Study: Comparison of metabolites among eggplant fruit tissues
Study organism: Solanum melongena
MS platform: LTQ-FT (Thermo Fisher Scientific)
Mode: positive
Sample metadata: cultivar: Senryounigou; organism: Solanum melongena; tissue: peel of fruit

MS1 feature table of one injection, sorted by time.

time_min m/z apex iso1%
14.01 166.086 2.9e3 -
14.01 207.113 2.9e3 -
14.01 603.220 1.6e3 -
14.01 1119.817 8.6e2 -
14.01 723.199 6.9e2 -
14.01 808.244 5.0e2 -
14.05 906.268 4.2e3 -
14.05 166.086 3.6e3 -
14.05 723.178 3.0e3 33
14.05 376.019 1.0e3 -
14.05 625.291 5.7e2 -
14.05 610.312 3.9e2 -
14.10 1118.556 6.0e2 -
14.10 610.247 5.5e2 -
14.10 810.483 5.0e2 -
14.10 304.627 3.7e2 -
14.14 705.166 2.9e3 -
14.14 808.288 2.6e3 36
14.14 758.214 1.8e3 -
14.14 611.288 7.2e2 -
14.14 294.264 7.0e2 -
14.14 1147.762 6.8e2 -
14.19 540.947 1.6e3 -
14.19 391.274 5.5e2 -
14.24 376.032 9.5e2 -
14.24 198.185 7.7e2 -
14.29 1118.776 9.8e2 -
14.29 266.232 9.2e2 -
14.29 188.017 4.9e2 -
14.33 382.029 8.3e2 -
14.33 378.051 7.4e2 -
14.33 1102.537 6.0e2 -
14.38 469.354 9.8e2 -
14.38 609.213 3.6e2 -
14.42 645.329 1.5e3 -
14.42 541.281 1.2e3 -
14.47 251.129 3.0e3 -
14.47 810.828 9.2e2 -
14.51 838.297 3.7e3 31
14.54 304.640 8.8e2 -
14.58 645.314 3.9e3 -
14.58 645.285 1.2e3 -
14.62 485.313 2.2e3 -
14.62 376.019 1.2e3 -
14.62 380.038 8.8e2 -
14.62 251.119 7.0e2 -
14.66 458.192 2.9e3 73
14.66 125.567 2.5e3 -
14.66 641.417 2.3e3 -
14.66 1139.614 1.7e3 50
14.66 125.567 1.6e3 -
14.66 501.248 1.5e3 -
14.66 1139.703 1.3e3 -
14.66 811.396 1.1e3 -
14.70 251.147 3.5e3 -
14.70 1351.830 3.5e3 60
14.70 811.920 2.6e3 -
14.70 251.149 2.1e3 -
14.70 1494.554 1.9e3 -
14.70 125.568 1.7e3 -
14.70 1123.678 1.6e3 -
14.70 610.260 1.2e3 -
14.70 1139.566 9.6e2 -
14.70 810.482 6.2e2 -
14.73 1140.745 9.9e2 -
14.73 626.279 8.5e2 -
14.85 1101.612 1.7e3 54
14.85 378.045 1.3e3 -
14.89 368.681 4.1e3 -
14.89 1120.734 7.9e2 -
14.94 244.131 1.1e3 -
14.98 478.226 2.2e3 -
14.98 662.185 1.8e3 -
15.03 117.571 2.1e3 -
15.03 583.290 1.3e3 -
15.03 610.300 8.4e2 -
15.03 380.023 8.2e2 -
15.07 469.318 3.8e3 -
15.07 810.962 1.1e3 -
15.07 810.328 1.1e3 -
15.07 377.041 9.4e2 -
15.10 236.147 3.8e3 -
15.10 1335.838 2.0e3 -
15.10 378.029 1.1e3 -
15.10 811.444 7.6e2 -
15.14 378.016 1.2e3 -
15.14 1101.534 7.1e2 -
15.18 1101.644 1.0e3 -
15.27 472.245 1.8e3 -
15.27 1119.690 9.0e2 -
15.27 1102.616 8.4e2 -
15.27 391.296 7.1e2 -
15.32 652.718 2.9e3 -
15.32 646.718 1.8e3 -
15.32 1120.733 1.4e3 -
15.36 1118.812 1.0e3 -
15.36 1102.751 9.8e2 -
15.36 705.167 9.2e2 -
15.36 811.376 9.1e2 -
15.45 1119.728 4.1e3 -
15.45 624.224 3.3e3 89
15.45 379.038 2.0e3 -
15.45 304.637 1.1e3 -
15.49 282.153 1.7e3 -
15.49 469.354 1.4e3 -
15.49 810.896 1.1e3 -
15.49 266.232 1.1e3 -
15.49 376.032 1.0e3 -
15.54 378.021 1.4e3 -
15.54 324.207 6.3e2 -
15.59 603.218 1.8e3 -
15.59 551.854 1.1e3 -
15.63 389.108 3.9e3 -
15.63 265.153 3.6e3 -
15.63 1118.690 1.2e3 -
15.68 236.184 1.4e3 -
15.72 265.150 2.4e3 -
15.72 249.206 1.5e3 -
15.72 378.016 1.3e3 -
15.76 345.119 3.4e3 -
15.76 378.040 2.2e3 -
15.76 448.203 2.1e3 -
15.80 448.180 2.1e3 -
15.80 743.274 2.0e3 95
15.80 810.826 7.3e2 -
15.83 1101.668 2.2e3 -
15.91 478.243 2.1e3 -
15.91 478.209 1.6e3 -
15.95 117.572 3.3e3 -
15.95 236.140 3.0e3 -
15.95 1141.659 2.8e3 -
15.95 117.570 2.5e3 -
15.95 117.569 2.1e3 -
15.95 376.028 2.0e3 -
15.95 478.235 1.7e3 -
15.99 1494.543 3.3e3 -
15.99 1336.847 2.6e3 -
15.99 376.048 1.2e3 -
16.02 483.343 2.6e3 -
16.02 478.196 1.6e3 -
16.10 391.285 2.4e3 -
16.10 1101.614 1.7e3 -
16.14 378.015 1.2e3 -
16.18 1102.748 1.5e3 -
16.18 540.613 1.4e3 -
16.23 584.188 3.0e3 -
16.23 472.229 2.8e3 -
16.23 573.292 2.0e3 -
16.23 810.873 1.6e3 -
16.23 1186.342 1.6e3 -
16.23 840.350 1.5e3 -
16.23 810.325 1.4e3 -
16.23 378.046 8.8e2 -
16.27 743.273 3.3e3 -
16.27 1174.391 1.5e3 -
16.31 551.352 2.1e3 -
16.35 604.222 1.6e3 -
16.35 609.242 1.3e3 -
16.35 235.185 9.1e2 -
16.44 376.029 1.9e3 -
16.44 378.016 1.6e3 -
16.48 609.307 1.9e3 -
16.48 840.394 1.2e3 -
16.48 811.443 9.9e2 -
16.48 304.641 9.6e2 -
16.52 502.273 2.5e3 -
16.52 810.371 2.1e3 -
16.52 1101.619 1.5e3 -
16.52 810.963 1.1e3 -
16.52 609.229 9.9e2 -
16.52 610.261 9.6e2 -
16.56 502.238 4.1e3 34
16.56 502.265 2.8e3 -
16.56 376.019 1.4e3 -
16.56 840.204 1.0e3 -
16.60 265.164 3.1e3 -
16.60 840.370 2.0e3 60
16.60 502.244 2.0e3 -
16.60 391.286 1.7e3 -
16.63 840.248 2.1e3 -
16.63 376.052 1.1e3 -
16.63 378.044 9.4e2 -
16.67 821.325 4.1e3 61
16.71 840.271 3.8e3 44
16.71 470.229 3.5e3 -
16.71 854.335 2.5e3 -
16.71 502.221 2.2e3 -
16.74 765.287 2.0e3 -
16.74 810.872 1.8e3 -
16.74 235.176 1.4e3 -
16.79 584.187 4.2e3 66
16.79 840.224 2.5e3 -
16.79 236.185 1.2e3 -
16.83 655.275 2.3e3 -
16.83 822.264 1.9e3 -
16.83 748.284 1.7e3 -
16.83 810.460 1.5e3 -
16.87 609.295 2.4e3 -
16.87 1118.683 8.0e2 -
16.92 249.206 2.3e3 -
16.96 711.706 2.7e3 -
17.04 735.276 3.6e3 84
17.04 691.132 1.7e3 -
17.04 822.286 1.7e3 -
17.07 708.738 3.8e3 124
17.07 810.442 2.5e3 94
17.07 822.356 1.8e3 -
17.10 691.829 3.8e3 -
17.10 829.351 3.7e3 -
17.13 829.150 4.1e3 74
17.13 900.616 3.0e3 -
17.13 829.424 2.9e3 -
17.13 828.948 2.9e3 99
17.13 691.299 2.8e3 -
17.13 829.223 2.6e3 -
17.19 1190.384 3.5e3 -
17.23 344.134 3.3e3 -
17.26 1289.343 3.8e3 -
17.33 378.025 2.0e3 -
17.33 378.016 1.8e3 -
17.36 356.088 2.8e3 -
17.36 376.019 1.7e3 -
17.39 900.216 3.9e3 -
17.39 355.136 1.2e3 -
17.42 177.548 4.1e3 -
17.42 1101.749 1.8e3 -
17.46 470.228 2.9e3 -
17.46 356.123 1.3e3 -
17.49 177.547 3.6e3 -
17.49 391.285 2.4e3 -
17.49 726.154 2.2e3 -
17.49 372.138 2.1e3 -
17.49 376.044 2.0e3 -
17.49 428.131 1.9e3 -
17.49 177.543 1.4e3 -
17.52 355.067 2.0e3 -
17.52 355.132 1.8e3 -
17.56 177.545 3.7e3 -
17.56 372.120 3.2e3 -
17.56 372.134 2.1e3 -
17.59 355.121 3.8e3 -
17.59 355.124 2.9e3 -
17.59 178.051 2.3e3 -
17.59 355.129 1.7e3 -
17.59 1101.618 1.5e3 -
17.66 963.377 3.8e3 95
17.69 472.213 1.8e3 -
17.69 235.173 1.6e3 -
17.72 829.597 4.2e3 -
17.72 930.732 4.1e3 92
17.72 236.121 2.1e3 -
17.72 378.044 1.4e3 -
17.79 609.307 2.1e3 -
17.79 810.371 1.8e3 -
17.82 1103.704 2.5e3 -
17.82 502.237 1.2e3 -
17.85 378.037 4.2e3 -
17.99 687.732 3.4e3 -
17.99 376.019 1.2e3 -
18.08 1289.346 4.1e3 -
18.08 1271.333 2.7e3 -
18.08 707.132 2.6e3 -
18.08 707.206 2.1e3 -
18.08 376.024 1.6e3 -
18.12 707.194 4.2e3 -
18.12 707.149 3.8e3 -
18.12 829.397 3.6e3 -
18.12 916.896 3.1e3 -
18.12 1494.532 2.9e3 -
18.12 609.267 1.8e3 -
18.16 810.872 1.9e3 -
18.27 376.029 2.7e3 -
18.27 1101.529 1.6e3 -
18.30 459.636 4.3e3 74
18.30 459.642 3.6e3 90
18.30 378.024 2.0e3 -
18.33 306.409 4.2e3 -
18.33 306.418 3.9e3 -
18.33 306.401 3.1e3 -
18.33 617.235 2.9e3 -
18.33 269.816 2.7e3 -
18.33 306.413 2.3e3 -
18.33 306.397 2.1e3 -
18.33 306.421 2.1e3 -
18.33 920.044 2.0e3 147
18.33 376.044 1.5e3 -
18.35 460.129 4.3e3 62
18.35 459.634 2.9e3 -
18.35 919.498 2.7e3 81
18.35 378.029 2.0e3 -
18.35 919.909 1.8e3 -
18.35 919.599 1.6e3 -
18.38 235.177 2.3e3 -
18.47 1177.872 2.9e3 -
18.50 709.765 1.5e3 136
18.65 293.102 2.0e3 -
18.69 609.266 2.3e3 -
18.77 379.039 2.5e3 -
18.81 378.038 2.3e3 -
18.85 709.710 1.5e3 -
18.89 1181.309 3.0e3 -
18.89 391.285 2.7e3 -
18.89 235.177 2.4e3 -
18.89 378.016 1.9e3 -
18.89 236.184 1.7e3 -
18.89 376.032 1.4e3 -
19.01 1228.452 3.2e3 -
19.01 829.197 2.9e3 -
19.01 1494.524 2.8e3 -
19.01 376.019 2.0e3 -
19.04 1103.704 3.2e3 -
19.04 1101.575 1.5e3 -
19.07 1175.859 2.9e3 -
19.07 1101.619 1.4e3 -
19.11 803.163 1.4e3 -
19.15 707.182 3.5e3 -
19.15 733.757 3.5e3 -
19.15 810.371 2.2e3 -
19.19 811.920 2.8e3 -
19.19 610.262 1.4e3 -
19.28 810.871 2.3e3 -
19.36 919.231 2.7e3 -
19.36 810.944 2.1e3 -
19.41 1437.503 2.4e3 -
19.45 810.392 1.6e3 -
19.50 723.361 3.1e3 -
19.54 1147.359 2.4e3 -
19.54 266.233 1.9e3 -
19.54 235.185 1.3e3 -
19.62 810.370 1.5e3 -
19.71 1161.861 4.2e3 72
19.80 919.194 2.4e3 -
19.83 981.938 4.0e3 -
20.00 1213.478 3.2e3 -
20.00 810.462 2.1e3 -
20.00 810.892 1.2e3 -
20.04 1176.863 3.4e3 87
20.08 1302.344 3.9e3 -
20.16 810.780 1.4e3 -
20.21 1191.872 3.6e3 -
20.21 380.038 1.6e3 -
20.25 376.028 2.8e3 -
20.25 1480.525 2.6e3 -
20.25 740.765 2.4e3 -
20.25 1102.609 1.5e3 -
20.25 610.258 1.1e3 -
20.30 811.919 1.7e3 -
20.34 1300.218 2.4e3 71
20.34 1191.432 1.7e3 -
20.38 1494.526 1.9e3 -
20.38 1101.749 1.7e3 -
20.43 1183.874 4.1e3 118
20.43 822.310 3.0e3 -
20.43 235.174 1.2e3 -
20.43 1101.578 1.1e3 -
20.52 266.232 2.2e3 -
20.52 376.031 1.4e3 -
20.56 1192.374 2.9e3 -
20.56 236.184 2.3e3 -
20.56 378.016 1.7e3 -
20.64 1183.370 2.3e3 -
20.64 568.303 2.2e3 -
20.64 709.239 1.4e3 -
20.73 810.895 1.5e3 -
20.78 1190.865 3.7e3 130
20.78 1182.865 2.3e3 -
20.87 1299.280 3.9e3 -
20.87 1299.448 2.8e3 50
20.87 1120.733 1.4e3 -
20.99 551.352 1.9e3 -
20.99 1102.787 1.8e3 -
20.99 1102.753 1.5e3 -
20.99 610.299 1.0e3 -
21.03 266.233 2.0e3 -
21.08 810.350 1.7e3 -
21.08 609.228 1.3e3 -
21.12 600.327 2.7e3 -
21.12 1168.966 1.7e3 -
21.12 1101.533 1.4e3 -
21.12 376.011 9.4e2 -
21.17 235.186 1.4e3 -
21.22 1198.400 3.7e3 -
21.22 810.963 1.5e3 -
21.22 610.260 1.4e3 -
21.27 249.206 1.8e3 -
21.27 810.393 1.7e3 -
21.32 1214.385 2.9e3 -
21.32 1171.278 2.4e3 -
21.32 1051.325 2.3e3 -
21.32 1102.621 1.3e3 -
21.36 376.019 2.1e3 -
21.36 810.850 1.2e3 -
21.36 1119.817 6.9e2 -
21.40 540.612 3.2e3 -
21.40 810.894 1.1e3 -
21.49 378.015 2.0e3 -
21.49 1198.275 1.8e3 -
21.54 773.195 3.2e3 -
21.54 1198.433 2.9e3 -
21.54 1198.481 2.4e3 -
